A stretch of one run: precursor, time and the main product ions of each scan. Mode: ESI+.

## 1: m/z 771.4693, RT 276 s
data <- data.frame(masses = c(89.0560, 133.0834, 177.1117, 221.1377, 265.1633, 291.2304, 768.4548, 768.9812, 769.4848, 771.4607),
  heights = c(51, 122, 64, 52, 38, 39, 53, 161, 154, 999))

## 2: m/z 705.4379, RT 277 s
data <- data.frame(masses = c(133.0840, 177.1120, 221.1384, 365.1373, 366.1404, 702.9423, 703.4448),
  heights = c(45, 38, 25, 999, 209, 56, 47))

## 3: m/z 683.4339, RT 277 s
data <- data.frame(masses = c(89.0558, 133.0837, 177.1117, 199.1247, 221.1385, 243.1509, 291.2332, 680.4001, 680.9293, 681.4326),
  heights = c(457, 999, 926, 324, 477, 393, 518, 372, 916, 743))

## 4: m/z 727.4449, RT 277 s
data <- data.frame(masses = c(89.0557, 133.0838, 177.1120, 199.1236, 221.1384, 291.2306, 724.4277, 724.9543, 725.4594, 727.4348),
  heights = c(51, 106, 54, 29, 36, 44, 43, 146, 128, 999))

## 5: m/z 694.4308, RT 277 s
data <- data.frame(masses = c(89.0561, 133.0834, 144.0749, 177.1120, 188.1029, 210.1161, 291.2327, 691.3932, 691.8990, 694.4305),
  heights = c(663, 999, 389, 666, 386, 384, 509, 498, 400, 641))

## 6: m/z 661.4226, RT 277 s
data <- data.frame(masses = c(89.0564, 133.0840, 177.1111, 221.1390, 243.1527, 291.2315, 365.1361, 658.3907, 658.9161, 659.4188),
  heights = c(553, 999, 665, 368, 276, 378, 391, 277, 737, 529))

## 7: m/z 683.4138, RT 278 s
data <- data.frame(masses = c(89.0561, 133.0836, 177.1110, 199.1265, 221.1393, 291.2315, 680.4014, 680.9289, 681.4325, 683.4089),
  heights = c(36, 89, 75, 33, 38, 34, 32, 154, 114, 999))

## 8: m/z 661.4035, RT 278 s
data <- data.frame(masses = c(89.0559, 133.0837, 177.1112, 199.1252, 221.1391, 291.2306, 658.3871, 658.9150, 659.4172, 661.3957),
  heights = c(46, 78, 56, 29, 41, 33, 34, 86, 76, 999))

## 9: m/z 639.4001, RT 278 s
data <- data.frame(masses = c(89.0560, 133.0839, 155.0981, 177.1116, 199.1232, 221.1386, 291.2336, 636.3730, 636.9019, 637.4050),
  heights = c(483, 999, 307, 754, 350, 360, 419, 322, 781, 507))

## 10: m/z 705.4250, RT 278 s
data <- data.frame(masses = c(89.0550, 133.0833, 177.1108, 221.1389, 291.2314, 365.1370, 366.1387, 702.9402, 703.4474, 705.4214),
  heights = c(40, 64, 57, 45, 49, 736, 133, 136, 100, 999))

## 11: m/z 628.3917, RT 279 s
data <- data.frame(masses = c(89.0562, 133.0831, 166.0899, 177.1100, 188.1016, 210.1150, 247.2043, 291.2303, 451.2298, 625.3618),
  heights = c(709, 999, 371, 475, 487, 358, 344, 508, 343, 542))

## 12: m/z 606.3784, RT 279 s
data <- data.frame(masses = c(89.0551, 133.0836, 166.0888, 177.1120, 188.1023, 210.1160, 232.1301, 291.2304, 451.2307, 603.3453),
  heights = c(581, 999, 576, 632, 392, 464, 560, 357, 471, 393))

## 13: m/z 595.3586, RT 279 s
data <- data.frame(masses = c(89.0562, 133.0839, 155.0978, 177.1118, 221.1386, 291.2339, 592.3481, 592.8757, 593.3792, 595.3561),
  heights = c(50, 85, 31, 73, 38, 40, 40, 80, 72, 999))

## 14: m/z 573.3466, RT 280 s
data <- data.frame(masses = c(89.0562, 133.0845, 177.1122, 199.1252, 221.1380, 291.2308, 570.3329, 570.8647, 571.3599, 573.3439),
  heights = c(64, 75, 62, 35, 35, 30, 47, 46, 47, 999))

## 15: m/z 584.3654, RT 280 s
data <- data.frame(masses = c(89.0559, 121.0617, 133.0835, 166.0882, 177.1101, 188.1033, 210.1161, 291.2350, 581.3320, 582.3314),
  heights = c(828, 320, 999, 371, 607, 476, 491, 376, 962, 378))

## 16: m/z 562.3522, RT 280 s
data <- data.frame(masses = c(89.0552, 133.0840, 144.0767, 166.0898, 177.1118, 188.1027, 210.1144, 232.1276, 291.2324, 407.2052),
  heights = c(589, 999, 346, 403, 394, 486, 358, 323, 441, 325))

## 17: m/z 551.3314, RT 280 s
data <- data.frame(masses = c(89.0564, 133.0838, 155.0974, 177.1105, 199.1243, 221.1383, 548.3174, 548.8419, 549.3488, 551.3303),
  heights = c(60, 88, 42, 66, 30, 38, 34, 42, 36, 999))

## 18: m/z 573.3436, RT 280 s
data <- data.frame(masses = c(89.0548, 133.0831, 177.1103, 221.1379, 291.2324, 570.3370, 570.6705, 570.8605, 571.3669, 573.3430),
  heights = c(51, 62, 39, 26, 32, 36, 36, 63, 41, 999))

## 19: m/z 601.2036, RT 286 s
data <- data.frame(masses = c(89.0555, 133.0819, 177.1080, 233.0776, 381.0969, 479.1654, 583.4461, 598.3997, 599.3834, 601.2046),
  heights = c(20, 35, 22, 55, 74, 25, 25, 37, 22, 999))

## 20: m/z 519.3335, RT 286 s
data <- data.frame(masses = c(517.3723, 519.3320),
  heights = c(999, 418))

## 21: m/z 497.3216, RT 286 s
data <- data.frame(masses = c(89.0561, 133.0832, 177.1105, 221.1385, 486.3257, 494.3102, 494.8221, 495.3240, 495.3907, 497.3200),
  heights = c(52, 66, 73, 22, 26, 25, 24, 26, 30, 999))

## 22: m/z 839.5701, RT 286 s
data <- data.frame(masses = c(835.5455, 835.6180, 836.5234, 836.6086, 837.4971, 837.5527, 838.0093, 839.5697),
  heights = c(8, 27, 5, 12, 7, 8, 8, 999))

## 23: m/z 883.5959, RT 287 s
data <- data.frame(masses = c(89.0560, 879.6413, 880.6455, 881.5308, 881.5988, 883.5952),
  heights = c(6, 23, 7, 8, 5, 999))

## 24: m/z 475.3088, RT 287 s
data <- data.frame(masses = c(89.0557, 133.0851, 177.1113, 472.3015, 473.3454, 475.3073),
  heights = c(29, 25, 24, 26, 999, 581))

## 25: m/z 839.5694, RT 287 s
data <- data.frame(masses = c(835.6147, 836.6182, 837.5563, 839.5686),
  heights = c(26, 17, 8, 999))

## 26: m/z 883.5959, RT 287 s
data <- data.frame(masses = c(879.6395, 880.6533, 881.5743, 883.5954),
  heights = c(18, 16, 6, 999))

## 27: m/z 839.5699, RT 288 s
data <- data.frame(masses = c(835.6112, 836.6104, 839.5691),
  heights = c(18, 11, 999))

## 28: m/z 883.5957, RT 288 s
data <- data.frame(masses = c(177.1097, 862.6334, 879.6376, 880.5084, 880.6504, 881.5216, 881.5995, 883.5958),
  heights = c(7, 6, 25, 5, 17, 9, 6, 999))

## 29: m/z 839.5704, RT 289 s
data <- data.frame(masses = c(133.0846, 835.6197, 836.6143, 839.5698),
  heights = c(6, 20, 11, 999))

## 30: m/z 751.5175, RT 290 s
data <- data.frame(masses = c(748.5728, 751.5171),
  heights = c(6, 999))

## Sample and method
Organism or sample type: Homo sapiens
Mass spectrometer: maXis
Material: skin
Clinical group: healthy
Study: DrugMetabolism
